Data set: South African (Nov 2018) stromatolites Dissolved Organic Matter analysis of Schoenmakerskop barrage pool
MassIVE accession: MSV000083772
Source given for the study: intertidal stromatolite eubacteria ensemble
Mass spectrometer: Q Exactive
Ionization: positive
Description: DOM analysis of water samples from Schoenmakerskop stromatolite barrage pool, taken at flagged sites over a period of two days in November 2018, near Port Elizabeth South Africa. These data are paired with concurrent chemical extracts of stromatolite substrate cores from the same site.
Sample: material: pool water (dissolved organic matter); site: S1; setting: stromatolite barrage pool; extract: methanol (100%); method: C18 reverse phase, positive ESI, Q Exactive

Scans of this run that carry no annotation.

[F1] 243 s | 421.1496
idx	m/z	I(rel)
1	173.0959	15
2	211.1119	14
3	227.1066	16
4	239.1066	13
5	241.1225	15
6	251.1059	14
7	253.1234	13
8	255.1015	13
9	265.1223	13
10	267.1381	13
11	269.1175	17
12	283.1018	14
13	283.1291	16
14	293.1170	14
15	297.1124	23
16	311.1280	21
17	315.1233	16
18	329.1398	16
19	339.1231	25
20	357.1344	30
21	367.1159	13
22	375.1458	29
23	385.1257	21
24	385.1674	15
25	403.1406	42
26	403.1848	18
27	404.1336	17
28	421.1518	100

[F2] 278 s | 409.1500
idx	m/z	I(rel)
1	123.0804	24
2	173.0959	29
3	187.1115	24
4	201.0901	24
5	215.1077	27
6	229.1224	25
7	241.1225	24
8	253.1223	24
9	255.1385	24
10	257.1173	28
11	271.1325	29
12	281.1176	25
13	283.1331	26
14	285.1124	31
15	299.1281	39
16	303.1225	29
17	317.1389	36
18	327.1230	41
19	327.1594	27
20	331.1183	24
21	345.1339	60
22	363.1412	37
23	373.1232	43
24	373.1729	31
25	391.1338	75
26	391.1804	34
27	392.1297	33
28	409.1443	100

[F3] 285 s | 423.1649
idx	m/z	I(rel)
1	109.0650	31
2	147.0805	31
3	151.0754	34
4	173.0963	33
5	189.0907	34
6	215.1069	33
7	225.1272	29
8	241.1227	31
9	243.1012	36
10	253.1225	44
11	255.1370	31
12	257.1170	34
13	271.0995	31
14	271.1332	34
15	281.1173	38
16	295.1330	31
17	299.1281	45
18	313.1433	45
19	317.1384	34
20	341.1387	61
21	359.1491	73
22	369.1297	33
23	377.1617	53
24	387.1425	81
25	388.1411	32
26	405.1141	29
27	405.1560	100
28	406.1505	45

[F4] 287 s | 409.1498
idx	m/z	I(rel)
1	109.0647	35
2	161.0959	33
3	173.0961	33
4	199.1116	31
5	213.1273	35
6	215.1062	34
7	239.1072	32
8	241.1223	32
9	243.1014	30
10	257.1174	42
11	271.1329	39
12	285.1120	39
13	299.1277	48
14	303.1232	37
15	317.1385	33
16	327.1227	44
17	327.1598	36
18	345.1335	72
19	345.1706	34
20	355.1545	28
21	363.1439	62
22	373.1280	49
23	373.1659	49
24	374.1212	27
25	391.1322	81
26	391.1877	49
27	392.1281	29
28	409.1447	100

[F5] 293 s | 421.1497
idx	m/z	I(rel)
1	95.0493	25
2	109.0648	25
3	123.0805	26
4	159.0807	28
5	161.0965	27
6	173.0957	32
7	185.0961	28
8	213.0914	25
9	227.1066	25
10	241.1230	27
11	249.0510	45
12	253.1226	30
13	269.1173	36
14	283.1331	28
15	297.1127	36
16	297.1489	35
17	311.1283	35
18	329.1387	29
19	339.1220	30
20	339.1600	36
21	357.1336	50
22	357.1713	37
23	375.1418	40
24	385.1211	36
25	385.1691	54
26	403.1300	78
27	403.1866	60
28	421.1453	100

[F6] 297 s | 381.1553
idx	m/z	I(rel)
1	123.0803	20
2	133.1011	21
3	159.1165	21
4	171.1165	20
5	173.0959	23
6	177.0909	20
7	187.1117	24
8	189.0904	20
9	215.1068	27
10	229.1223	33
11	231.1012	19
12	243.1378	20
13	257.1173	33
14	271.1327	34
15	275.1278	27
16	289.1434	26
17	299.1281	34
18	299.1638	22
19	303.1231	21
20	317.1385	53
21	321.1326	23
22	335.1494	38
23	345.1336	43
24	345.1700	21
25	363.1432	65
26	363.1810	21
27	364.1402	26
28	381.1499	100

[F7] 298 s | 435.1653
idx	m/z	I(rel)
1	109.0648	22
2	123.0804	21
3	135.0803	21
4	189.0906	22
5	199.1112	18
6	211.1119	20
7	215.1064	18
8	241.1221	19
9	255.1387	19
10	269.1169	20
11	283.1330	24
12	297.1485	20
13	307.1319	20
14	311.1282	23
15	317.1276	26
16	325.1431	25
17	329.1392	21
18	343.1540	24
19	353.1383	36
20	353.1758	21
21	357.1338	22
22	371.1480	38
23	389.1613	34
24	399.1376	34
25	399.1819	26
26	417.1478	46
27	417.1941	54
28	435.1591	100

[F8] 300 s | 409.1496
idx	m/z	I(rel)
1	109.0647	39
2	125.0598	40
3	135.0801	38
4	163.0755	40
5	175.1116	36
6	177.0910	45
7	215.1060	42
8	229.1218	39
9	257.1169	51
10	283.1326	36
11	285.1121	43
12	285.1491	43
13	299.1282	45
14	299.1647	37
15	303.1234	37
16	317.1387	41
17	327.1225	49
18	327.1594	100
19	345.1333	79
20	345.1705	67
21	363.1406	61
22	373.1267	52
23	373.1664	62
24	374.1690	36
25	391.1308	92
26	391.1858	68
27	392.1809	36
28	409.1439	87

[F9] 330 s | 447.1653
idx	m/z	I(rel)
1	107.0857	32
2	109.0646	34
3	123.0803	41
4	135.0802	43
5	167.0703	49
6	173.0961	34
7	181.0496	78
8	239.1077	33
9	267.0653	99
10	267.1383	42
11	271.0603	59
12	285.0761	38
13	295.1327	46
14	323.1279	41
15	323.1644	34
16	341.1387	51
17	355.1541	33
18	365.1344	37
19	365.1772	33
20	369.1331	34
21	383.1460	60
22	383.1908	51
23	401.1564	64
24	411.1354	52
25	411.1898	45
26	415.1373	33
27	429.1465	100
28	429.2051	57

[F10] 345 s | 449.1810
idx	m/z	I(rel)
1	95.0854	34
2	107.0855	31
3	109.0648	33
4	119.0856	33
5	121.0651	31
6	123.0804	44
7	135.0807	39
8	147.0804	33
9	151.0755	30
10	161.0960	33
11	173.0963	39
12	175.1122	31
13	177.0909	32
14	187.1122	33
15	189.0908	34
16	195.1493	64
17	283.1328	30
18	293.1533	32
19	297.1486	33
20	311.1280	31
21	325.1434	41
22	339.1586	33
23	357.1699	33
24	367.1538	56
25	385.1643	76
26	403.1751	49
27	413.1542	51
28	431.1671	100

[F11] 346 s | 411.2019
idx	m/z	I(rel)
1	99.0441	44
2	109.0649	48
3	123.0804	36
4	125.0598	67
5	135.0806	47
6	137.0961	51
7	139.0754	49
8	151.0755	33
9	165.0911	100
10	175.1119	50
11	187.1117	33
12	189.1273	43
13	193.0862	41
14	203.1067	32
15	205.1225	41
16	215.1069	34
17	231.1381	47
18	259.1332	39
19	269.1535	40
20	272.1407	33
21	277.1435	39
22	287.1644	49
23	329.1753	60
24	347.1859	34
25	357.1703	46
26	375.1824	78
27	376.1406	36
28	393.1989	42

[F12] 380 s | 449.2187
idx	m/z	I(rel)
1	319.1192	19
2	335.1141	5
3	365.1246	100
4	449.2188	98

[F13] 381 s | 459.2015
idx	m/z	I(rel)
1	93.0699	24
2	95.0492	25
3	99.0441	25
4	105.0700	25
5	107.0857	28
6	109.0651	22
7	119.0855	23
8	123.0803	29
9	133.1011	32
10	145.1009	29
11	149.0962	27
12	157.1014	27
13	159.1174	24
14	161.0964	30
15	165.0909	22
16	173.0962	24
17	175.1119	26
18	187.1123	36
19	189.0907	22
20	335.1643	23
21	377.1757	24
22	381.1739	31
23	395.1877	46
24	413.1993	33
25	423.1804	49
26	441.1358	23
27	441.1953	60
28	459.2042	100

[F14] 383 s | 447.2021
idx	m/z	I(rel)
1	95.0855	45
2	105.0699	40
3	107.0855	45
4	109.0649	46
5	119.0855	45
6	121.1014	43
7	123.0804	53
8	135.0806	39
9	145.1011	42
10	149.0959	45
11	159.1168	49
12	161.0959	42
13	173.0960	46
14	175.0752	39
15	175.1118	42
16	189.0910	48
17	203.1061	47
18	225.1280	39
19	323.1642	41
20	337.1806	42
21	341.1395	39
22	365.1751	54
23	383.1876	74
24	401.1588	50
25	401.2034	53
26	411.1797	56
27	429.1485	44
28	429.1955	100

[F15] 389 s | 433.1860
idx	m/z	I(rel)
1	107.0857	25
2	109.0651	24
3	121.1013	25
4	123.0805	34
5	133.1013	22
6	135.0806	22
7	145.1012	25
8	149.0963	26
9	159.0804	22
10	159.1168	23
11	161.0961	29
12	173.0963	28
13	175.1118	24
14	187.1123	24
15	189.0910	23
16	281.1537	27
17	309.1492	28
18	323.1642	24
19	327.1596	32
20	341.1758	26
21	351.1589	28
22	355.1535	27
23	369.1703	45
24	387.1798	38
25	397.1605	37
26	415.1723	57
27	415.2161	31
28	433.1809	100

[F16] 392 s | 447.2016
idx	m/z	I(rel)
1	83.0493	27
2	93.0699	27
3	95.0856	29
4	107.0854	33
5	109.0647	38
6	119.0854	30
7	121.1013	28
8	123.0803	36
9	135.0804	33
10	149.0961	35
11	151.0758	28
12	157.1012	29
13	161.0963	28
14	163.0751	30
15	173.0959	35
16	187.1114	27
17	189.0910	30
18	191.1071	26
19	199.1124	28
20	295.1685	28
21	337.1800	30
22	365.1743	31
23	383.1856	45
24	401.1582	30
25	401.2014	32
26	411.1766	48
27	429.1917	80
28	447.2054	100

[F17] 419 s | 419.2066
idx	m/z	I(rel)
1	81.0699	18
2	107.0854	22
3	109.0647	22
4	119.0855	23
5	123.0804	26
6	135.0805	25
7	149.0963	19
8	161.0959	25
9	177.0913	20
10	185.1326	18
11	187.1118	20
12	199.1116	19
13	211.1121	21
14	309.1486	23
15	309.1850	18
16	313.1437	22
17	313.1798	20
18	327.1956	22
19	337.1794	21
20	341.1752	21
21	355.1531	21
22	355.1912	41
23	373.1611	25
24	373.2045	29
25	383.1864	34
26	401.1572	38
27	401.2014	59
28	419.2089	100

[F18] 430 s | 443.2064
idx	m/z	I(rel)
1	81.0700	14
2	87.0441	20
3	95.0855	14
4	105.0334	28
5	107.0855	18
6	109.0647	17
7	117.0909	18
8	119.0855	16
9	121.1010	14
10	123.0802	17
11	131.0855	16
12	133.1008	16
13	135.0806	21
14	161.0962	16
15	163.0753	16
16	173.0963	16
17	177.0912	20
18	187.1112	15
19	187.1481	30
20	323.1641	16
21	361.1798	14
22	365.1780	20
23	379.1913	20
24	397.2043	22
25	407.1847	15
26	425.1515	14
27	425.1982	43
28	443.2102	100

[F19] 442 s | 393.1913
idx	m/z	I(rel)
1	95.0855	33
2	105.0697	32
3	107.0854	38
4	109.0649	41
5	109.1014	31
6	119.0854	35
7	123.0803	37
8	135.0806	38
9	145.1014	37
10	157.1010	38
11	159.1171	34
12	161.0960	31
13	171.1171	33
14	173.0961	41
15	175.1120	36
16	191.1063	34
17	255.1381	31
18	297.1480	36
19	311.1638	37
20	315.1599	37
21	329.1743	59
22	330.1772	64
23	347.1861	38
24	357.1691	48
25	357.2068	32
26	358.1718	39
27	375.1806	100
28	376.1813	65

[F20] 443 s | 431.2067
idx	m/z	I(rel)
1	95.0855	22
2	107.0855	22
3	109.0649	28
4	119.0857	23
5	121.1011	23
6	123.0804	26
7	133.1009	25
8	135.0805	25
9	137.0957	22
10	149.0960	24
11	157.1013	20
12	159.1169	23
13	161.0961	25
14	167.0704	27
15	175.1120	20
16	321.1848	20
17	349.1793	20
18	353.1746	21
19	367.1902	29
20	371.1838	20
21	385.1577	35
22	385.2041	36
23	395.1821	32
24	395.2237	21
25	413.1552	20
26	413.1957	62
27	413.2359	21
28	431.2101	100

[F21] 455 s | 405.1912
idx	m/z	I(rel)
1	93.0698	18
2	105.0699	19
3	107.0856	27
4	109.0649	22
5	119.0853	20
6	123.0806	25
7	133.1009	22
8	135.0806	20
9	145.1015	20
10	151.0750	20
11	159.0804	19
12	159.1168	23
13	161.0963	20
14	171.1160	18
15	187.1116	20
16	281.1538	25
17	299.1643	27
18	327.1581	20
19	341.1746	32
20	341.2123	21
21	359.1854	36
22	369.1682	27
23	369.2085	23
24	370.1704	22
25	387.1789	54
26	387.2195	36
27	388.1803	24
28	405.1859	100

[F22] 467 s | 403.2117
idx	m/z	I(rel)
1	81.0700	32
2	93.0698	35
3	95.0855	38
4	105.0698	32
5	107.0855	45
6	109.0649	31
7	119.0853	45
8	121.1011	34
9	123.0802	40
10	133.1012	40
11	135.0804	36
12	145.1010	34
13	149.0959	31
14	161.0960	36
15	175.1120	36
16	199.1116	36
17	269.1535	32
18	287.1638	34
19	288.1677	55
20	297.1483	42
21	297.1851	44
22	339.1585	35
23	339.1958	59
24	357.1687	46
25	357.2066	46
26	367.1904	45
27	385.1619	67
28	385.2017	100

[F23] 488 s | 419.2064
idx	m/z	I(rel)
1	81.0701	31
2	93.0698	31
3	95.0855	51
4	107.0855	45
5	109.0645	34
6	109.1013	42
7	111.0807	29
8	119.0857	42
9	121.1009	47
10	123.0806	34
11	133.1011	34
12	135.0803	38
13	145.1010	37
14	149.0963	36
15	159.1166	40
16	161.0961	31
17	173.1329	32
18	175.1119	30
19	187.1114	29
20	341.1748	38
21	355.1905	44
22	373.2029	32
23	383.1826	35
24	383.2239	34
25	401.1918	64
26	401.2342	36
27	402.1948	33
28	419.2019	100

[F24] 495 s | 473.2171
idx	m/z	I(rel)
1	81.0702	42
2	93.0699	45
3	95.0491	44
4	95.0857	58
5	107.0854	71
6	109.1013	42
7	119.0856	69
8	121.1012	70
9	123.0805	64
10	133.1010	72
11	135.0801	54
12	137.0960	43
13	145.1009	73
14	147.1168	53
15	159.1171	61
16	161.0959	51
17	163.1113	40
18	173.0962	45
19	173.1327	50
20	175.1124	45
21	187.1121	51
22	189.1278	55
23	199.1116	47
24	217.1223	47
25	409.2439	40
26	437.2375	48
27	455.1986	53
28	455.2528	100

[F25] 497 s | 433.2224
idx	m/z	I(rel)
1	95.0854	58
2	107.0856	57
3	109.0648	42
4	119.0854	45
5	121.1011	44
6	123.0803	44
7	133.1010	43
8	135.0804	46
9	137.0959	35
10	145.1012	44
11	147.0806	40
12	149.0963	40
13	157.1013	37
14	159.1171	41
15	161.0961	47
16	171.1162	43
17	187.1117	35
18	189.1276	33
19	201.1270	35
20	327.1592	33
21	369.2063	54
22	387.1725	33
23	387.2198	37
24	397.1964	48
25	415.2099	80
26	415.2509	34
27	416.2172	37
28	433.2251	100

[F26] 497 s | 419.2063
idx	m/z	I(rel)
1	93.0699	22
2	95.0854	24
3	107.0856	28
4	109.0649	22
5	109.1012	21
6	119.0857	28
7	121.1012	27
8	123.0804	23
9	133.1013	22
10	135.0803	21
11	157.1008	21
12	159.1169	22
13	161.0959	23
14	165.0905	19
15	173.0960	19
16	173.1320	19
17	189.0907	20
18	313.1804	22
19	341.1756	21
20	355.1908	29
21	373.2017	29
22	383.1820	24
23	383.2255	20
24	384.1843	21
25	401.1926	54
26	401.2344	23
27	402.1958	46
28	419.2033	100

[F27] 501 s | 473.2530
idx	m/z	I(rel)
1	93.0699	41
2	95.0855	58
3	107.0855	63
4	109.0650	44
5	109.1012	47
6	111.0804	39
7	119.0855	70
8	121.1011	48
9	123.0803	58
10	133.1010	55
11	135.0804	44
12	145.1008	64
13	147.1167	43
14	149.0961	61
15	157.1013	38
16	159.1165	40
17	161.0959	54
18	163.1113	41
19	171.1166	40
20	173.0957	47
21	175.1113	63
22	189.1270	41
23	191.1067	38
24	203.1072	45
25	409.2451	41
26	437.2352	49
27	455.2526	74
28	473.2597	100

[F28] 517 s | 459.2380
idx	m/z	I(rel)
1	81.0701	32
2	93.0700	44
3	95.0856	43
4	105.0699	35
5	107.0855	57
6	109.0648	40
7	109.1013	41
8	111.0805	33
9	119.0855	47
10	121.1013	60
11	123.0804	58
12	133.1011	46
13	135.0800	39
14	137.0961	31
15	145.1010	42
16	147.1168	38
17	157.1011	43
18	159.1169	46
19	161.0959	38
20	163.1113	36
21	173.0959	37
22	173.1326	36
23	175.1118	58
24	187.1114	32
25	203.1063	33
26	205.1221	32
27	441.2241	59
28	459.2416	100

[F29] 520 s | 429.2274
idx	m/z	I(rel)
1	93.0699	23
2	95.0855	26
3	105.0699	20
4	107.0855	25
5	109.0645	20
6	109.1013	26
7	111.0805	19
8	119.0853	29
9	121.0649	19
10	121.1011	27
11	123.0804	28
12	133.1012	24
13	135.0802	23
14	145.1011	26
15	147.1167	21
16	149.0961	22
17	159.1168	25
18	161.0961	23
19	173.0960	23
20	173.1326	19
21	175.1113	19
22	187.1124	21
23	323.2010	19
24	365.2108	33
25	383.2269	22
26	393.2072	27
27	411.2183	59
28	429.2329	100

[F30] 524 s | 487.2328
idx	m/z	I(rel)
1	81.0700	26
2	95.0857	33
3	101.0596	28
4	107.0856	40
5	109.0648	25
6	109.1012	31
7	115.0755	29
8	119.0856	36
9	121.1012	39
10	123.0807	26
11	133.1010	49
12	145.1014	36
13	147.1166	27
14	157.1011	34
15	159.1166	27
16	161.0961	25
17	163.1119	26
18	173.0964	27
19	175.1115	27
20	187.1118	30
21	189.0905	24
22	203.1068	24
23	205.1229	25
24	219.1375	29
25	451.2493	28
26	469.2094	37
27	469.2723	27
28	487.2258	100
